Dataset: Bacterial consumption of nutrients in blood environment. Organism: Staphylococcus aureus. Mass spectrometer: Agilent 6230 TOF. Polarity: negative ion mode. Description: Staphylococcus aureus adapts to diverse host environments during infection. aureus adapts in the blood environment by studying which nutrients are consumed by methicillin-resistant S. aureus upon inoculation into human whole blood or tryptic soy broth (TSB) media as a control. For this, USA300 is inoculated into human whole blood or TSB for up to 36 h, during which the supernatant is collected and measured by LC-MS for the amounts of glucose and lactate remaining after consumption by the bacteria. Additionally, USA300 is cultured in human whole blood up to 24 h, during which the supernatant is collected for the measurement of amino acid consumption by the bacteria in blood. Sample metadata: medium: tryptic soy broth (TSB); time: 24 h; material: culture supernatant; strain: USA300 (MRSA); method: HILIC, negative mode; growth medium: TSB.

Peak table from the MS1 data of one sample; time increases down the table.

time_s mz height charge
305 806.402 9.3e3 -
305 102.055 8.9e3 -
306 516.266 4.0e4 -
306 448.225 3.4e4 -
306 682.376 3.3e4 -
306 417.209 2.9e4 -
306 658.336 2.6e4 1
306 663.315 2.6e4 -
306 409.185 2.5e4 -
306 676.373 2.4e4 -
306 403.187 1.5e4 -
306 563.282 1.3e4 -
306 1122.615 1.2e4 -
307 714.435 3.2e4 -
307 357.209 1.4e4 -
307 809.496 1.0e4 -
307 778.393 9.8e3 -
307 704.376 9.1e3 -
308 767.465 3.0e4 -
308 843.468 1.8e4 -
308 315.081 1.4e4 -
309 437.274 2.6e4 -
309 482.296 2.1e4 -
309 337.063 8.8e3 -
310 551.317 3.5e4 -
310 244.129 2.3e4 -
310 304.150 2.0e4 -
310 284.160 2.0e4 -
310 274.139 1.3e4 -
310 359.045 5.2e3 -
311 295.139 3.2e4 -
311 704.359 1.5e4 -
311 200.017 1.4e4 -
311 772.346 8.8e3 -
311 477.233 6.0e3 -
311 495.018 5.8e3 -
312 236.014 4.1e4 -
312 304.002 3.8e4 -
312 371.989 3.0e4 -
312 643.939 2.8e4 -
312 439.977 2.7e4 -
312 711.926 2.5e4 -
312 507.964 2.3e4 -
312 575.951 2.2e4 -
312 779.913 2.1e4 -
312 162.067 2.1e4 -
312 847.900 1.6e4 -
312 915.886 1.3e4 -
312 289.986 1.1e4 -
312 983.874 1.1e4 -
312 1051.860 9.8e3 -
312 561.936 9.2e3 -
312 357.974 8.7e3 -
312 629.923 8.2e3 -
312 268.004 8.2e3 -
312 718.399 8.0e3 -
312 425.961 8.0e3 -
312 684.403 7.8e3 -
312 221.999 7.8e3 -
312 1024.344 7.7e3 -
312 786.386 7.6e3 -
312 493.950 7.4e3 -
312 888.368 7.2e3 -
312 765.899 7.1e3 -
313 132.922 8.9e3 -
313 1194.312 5.4e3 -
315 758.866 2.6e4 -
315 622.891 2.4e4 -
315 725.875 1.4e4 -
315 1065.816 9.8e3 -
315 861.350 8.4e3 -
315 929.336 8.2e3 2
315 725.374 7.9e3 -
315 1133.804 7.8e3 -
315 1031.319 7.7e3 -
315 1167.296 7.0e3 -
315 623.394 5.8e3 -
315 554.904 5.3e3 -
316 295.051 4.4e4 -
316 363.039 3.1e4 -
316 431.026 1.7e4 -
316 1134.338 1.0e4 1
316 499.014 9.4e3 -
316 525.230 9.4e3 -
316 1168.331 8.9e3 -
316 840.334 7.9e3 1
316 593.217 6.4e3 -
316 567.002 5.8e3 -
317 964.370 1.2e4 -
317 1032.358 1.0e4 1
317 1100.344 9.5e3 -
317 1134.843 6.7e3 -
317 908.322 5.5e3 1
318 659.970 4.5e4 1
318 523.995 4.0e4 1
318 727.957 3.9e4 1
318 116.071 3.8e4 -
318 795.944 3.3e4 1
318 162.075 2.8e4 1
318 863.933 2.5e4 1
